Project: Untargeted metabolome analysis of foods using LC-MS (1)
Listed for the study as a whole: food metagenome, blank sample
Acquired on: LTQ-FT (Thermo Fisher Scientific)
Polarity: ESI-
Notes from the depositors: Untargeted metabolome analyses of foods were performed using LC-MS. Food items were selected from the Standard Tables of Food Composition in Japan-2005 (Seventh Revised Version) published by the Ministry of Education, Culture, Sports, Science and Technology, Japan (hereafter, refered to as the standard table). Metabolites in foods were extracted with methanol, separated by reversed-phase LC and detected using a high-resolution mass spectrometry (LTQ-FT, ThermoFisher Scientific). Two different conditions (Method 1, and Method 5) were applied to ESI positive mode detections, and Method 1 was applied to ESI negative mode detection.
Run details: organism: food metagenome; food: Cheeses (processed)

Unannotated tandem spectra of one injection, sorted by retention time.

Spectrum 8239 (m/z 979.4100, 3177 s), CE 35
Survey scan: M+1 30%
733.495 2
804.511 4
880.422 2
898.438 43
899.499 16
960.401 100
961.323 23

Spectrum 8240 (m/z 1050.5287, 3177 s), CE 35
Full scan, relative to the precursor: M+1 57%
374.264 5
521.295 23
522.299 7
618.409 4
636.379 17
637.471 8
656.476 16
657.447 6
674.452 2
733.482 3
841.563 10
842.555 7
880.498 6
881.635 3
885.424 14
886.488 8
988.562 7
989.605 5
1032.526 100
1033.520 64

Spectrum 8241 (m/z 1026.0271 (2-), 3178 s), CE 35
974.331 6
986.161 100
995.095 5
1008.076 6

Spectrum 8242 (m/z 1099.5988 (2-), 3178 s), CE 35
1056.668 6
1057.337 25
1079.068 100

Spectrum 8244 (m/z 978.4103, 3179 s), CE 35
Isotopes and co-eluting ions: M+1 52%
804.555 4
880.412 3
898.460 47
899.487 17
960.364 100
961.325 29

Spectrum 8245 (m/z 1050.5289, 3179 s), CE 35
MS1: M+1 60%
374.300 6
477.490 2
521.353 26
522.316 10
618.435 6
636.391 20
637.472 7
656.494 21
657.421 10
674.370 3
733.429 3
841.565 11
842.588 8
880.491 7
881.564 5
885.437 13
886.461 9
988.667 7
989.587 6
1032.527 100
1033.535 86

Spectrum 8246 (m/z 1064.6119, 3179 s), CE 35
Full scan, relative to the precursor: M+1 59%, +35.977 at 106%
436.386 2
662.573 3
663.540 5
711.511 3
712.536 6
741.540 4
742.518 11
743.577 2
830.483 2
831.504 6
843.570 2
1035.041 8
1035.691 100
1036.627 39
1047.615 11
1048.594 4

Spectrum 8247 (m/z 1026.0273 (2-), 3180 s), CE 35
416.161 6
633.603 3
718.650 5
721.624 4
839.361 2
892.544 3
895.578 3
902.910 11
915.719 4
974.117 7
981.021 2
981.993 4
986.165 100
987.024 17
987.874 5
999.018 2
1008.493 3
1284.937 2
1532.977 2
1789.192 2
1956.093 7
1982.778 4
1992.770 3

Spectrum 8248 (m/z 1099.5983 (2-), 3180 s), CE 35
1056.635 4
1057.320 32
1079.125 100

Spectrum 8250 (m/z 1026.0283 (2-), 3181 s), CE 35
534.604 10
551.123 3
551.891 4
571.476 11
758.476 17
762.179 2
838.542 49
857.654 5
902.826 5
904.927 6
911.445 29
912.241 10
944.513 15
981.685 3
985.980 100
986.629 8
989.785 6
1007.143 3
1008.475 43
1223.672 3
1284.538 5
1679.294 14
1806.659 2
1949.412 2
1958.319 4
1971.473 64
1977.753 2
1994.824 7

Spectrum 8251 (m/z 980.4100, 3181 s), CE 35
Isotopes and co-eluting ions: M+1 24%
734.494 3
805.555 4
881.484 3
899.461 60
900.441 16
917.340 2
943.417 2
961.361 100
962.396 18

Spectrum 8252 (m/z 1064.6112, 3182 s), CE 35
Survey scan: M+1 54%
662.511 3
663.501 6
664.514 2
711.529 3
712.522 7
713.524 3
741.682 6
742.477 10
743.430 4
831.472 6
832.462 3
1035.652 100
1036.623 69
1047.587 10
1048.604 6

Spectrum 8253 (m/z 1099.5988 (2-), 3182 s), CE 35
1056.904 40
1057.724 8
1078.519 57
1079.193 100

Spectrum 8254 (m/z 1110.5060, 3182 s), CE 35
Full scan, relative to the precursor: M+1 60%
374.137 3
488.453 2
567.429 3
678.698 3
679.397 9
793.630 5
794.592 4
900.863 4
918.578 2
936.566 7
940.867 3
941.682 9
1006.560 3
1012.523 4
1030.452 24
1048.285 2
1073.331 4
1074.722 6
1091.543 100
1092.440 69

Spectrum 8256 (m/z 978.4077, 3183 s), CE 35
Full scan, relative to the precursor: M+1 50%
734.431 3
805.484 6
875.489 2
881.411 4
899.454 59
900.460 16
917.540 2
943.365 2
961.368 100
962.438 19

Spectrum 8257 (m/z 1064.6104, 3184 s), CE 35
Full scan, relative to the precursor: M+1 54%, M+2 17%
436.377 2
662.642 4
663.558 5
711.653 3
712.507 5
713.606 2
741.478 5
742.459 9
743.458 3
830.496 2
831.574 5
832.433 2
1026.280 5
1035.648 100
1036.653 54
1047.680 11
1048.610 5

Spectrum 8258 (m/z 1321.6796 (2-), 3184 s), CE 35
477.447 4
713.222 4
819.912 6
836.724 4
977.529 6
997.219 4
999.622 4
1032.487 12
1093.649 11
1101.560 9
1187.750 6
1192.731 9
1197.971 4
1207.659 47
1232.552 4
1248.062 13
1268.997 8
1274.161 5
1277.522 42
1278.450 12
1297.990 4
1298.840 19
1299.440 100
1303.586 14
1304.413 27
1678.313 4
1879.773 4
1997.862 4

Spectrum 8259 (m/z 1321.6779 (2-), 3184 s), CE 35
477.322 2
599.386 3
729.260 2
800.284 2
1080.597 3
1093.757 4
1101.702 8
1145.143 2
1148.953 3
1153.871 5
1189.675 13
1207.683 100
1211.384 2
1221.587 3
1260.912 2
1277.291 6
1278.046 12
1289.548 2
1292.575 3
1299.681 33
1300.407 9
1303.969 26
1304.626 67
1305.334 3
1704.703 3

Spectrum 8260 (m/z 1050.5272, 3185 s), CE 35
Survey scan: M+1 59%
374.215 3
375.299 2
521.271 12
522.329 17
523.403 4
619.511 3
628.033 2
636.358 6
637.462 14
638.499 5
656.381 8
657.403 16
658.351 7
675.469 4
733.581 3
734.583 3
842.451 8
843.559 7
881.531 6
882.653 4
886.369 18
887.575 8
989.579 5
990.638 4
1033.508 100
1034.538 78

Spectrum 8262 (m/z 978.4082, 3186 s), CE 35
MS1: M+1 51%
734.440 3
805.530 7
875.584 3
881.448 3
899.445 62
900.477 12
917.485 3
961.401 100
962.451 13

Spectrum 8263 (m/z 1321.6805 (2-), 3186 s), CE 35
607.668 3
685.588 4
873.855 11
981.516 6
1015.417 5
1047.783 3
1098.609 5
1111.223 5
1207.679 24
1231.843 10
1233.640 7
1240.017 8
1241.716 5
1247.289 3
1277.486 21
1278.337 3
1285.436 3
1289.439 3
1299.370 100
1303.564 24
1304.610 27
1626.457 5
1772.254 3
1926.837 7
1972.903 3
1987.095 3
1990.675 12
1997.423 38

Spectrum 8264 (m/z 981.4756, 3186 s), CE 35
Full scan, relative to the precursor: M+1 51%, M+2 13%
790.630 3
806.507 2
807.503 9
877.562 4
899.513 3
900.443 12
901.451 38
945.450 2
962.305 17
963.389 100

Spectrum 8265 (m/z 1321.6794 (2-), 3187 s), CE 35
599.363 5
601.382 3
729.143 3
746.443 4
800.486 5
836.585 5
995.613 7
1095.339 5
1101.567 5
1129.540 4
1144.790 5
1175.664 3
1207.549 100
1208.495 11
1215.628 5
1217.893 4
1277.721 8
1278.860 4
1282.595 5
1286.808 4
1292.694 6
1295.818 5
1299.708 15
1304.010 26
1304.671 71
1961.731 8
1985.700 4
1997.758 4

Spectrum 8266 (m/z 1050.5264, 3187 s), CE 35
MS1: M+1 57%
374.179 4
375.298 2
521.331 9
522.423 17
523.358 3
618.522 4
619.579 4
636.389 9
637.420 13
638.560 4
656.432 5
657.375 12
658.543 4
675.363 2
733.550 3
734.431 5
842.584 8
843.652 5
881.483 9
882.583 2
885.489 6
886.611 11
887.620 6
989.571 5
990.705 3
1033.520 100
1034.622 51

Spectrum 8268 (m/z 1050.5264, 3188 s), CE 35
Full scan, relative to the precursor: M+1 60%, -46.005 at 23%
374.264 6
521.362 19
618.481 5
636.432 15
656.477 13
674.396 4
733.579 4
841.591 12
880.500 5
885.422 15
988.628 7
1032.489 100

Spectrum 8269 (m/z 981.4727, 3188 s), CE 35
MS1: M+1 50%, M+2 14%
790.516 2
805.505 3
806.513 6
807.597 8
877.601 3
899.695 4
900.549 25
901.452 41
962.352 27
963.508 100

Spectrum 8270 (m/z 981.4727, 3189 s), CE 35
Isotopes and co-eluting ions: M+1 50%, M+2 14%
807.497 12
808.650 9
877.758 5
878.526 3
901.378 26
902.597 40
919.571 2
963.427 91
964.448 100

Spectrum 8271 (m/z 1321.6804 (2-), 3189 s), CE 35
445.140 5
448.275 8
459.419 9
712.158 5
793.612 6
944.365 6
977.686 8
983.523 5
998.925 7
1039.728 5
1095.026 9
1101.671 17
1199.357 6
1207.196 9
1215.677 16
1216.471 5
1232.841 8
1235.432 4
1248.479 13
1276.703 7
1277.542 54
1294.321 9
1299.228 100
1300.073 9
1303.643 33
1304.500 22
1421.905 5
1914.150 6

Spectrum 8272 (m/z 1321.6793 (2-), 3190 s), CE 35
431.836 4
592.578 5
623.167 5
695.491 6
721.433 7
742.750 6
836.371 7
849.493 4
997.637 4
1079.988 4
1101.759 10
1136.852 4
1154.764 4
1189.694 8
1198.727 15
1207.634 95
1216.243 3
1233.683 4
1241.370 8
1248.818 4
1268.850 13
1277.493 8
1291.704 7
1295.575 7
1299.614 31
1304.485 82
1944.957 100
1996.306 4

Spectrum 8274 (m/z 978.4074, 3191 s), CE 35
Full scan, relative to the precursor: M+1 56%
733.394 6
786.465 4
804.537 34
874.549 16
880.459 6
898.448 91
916.445 7
918.392 2
942.418 2
960.366 100
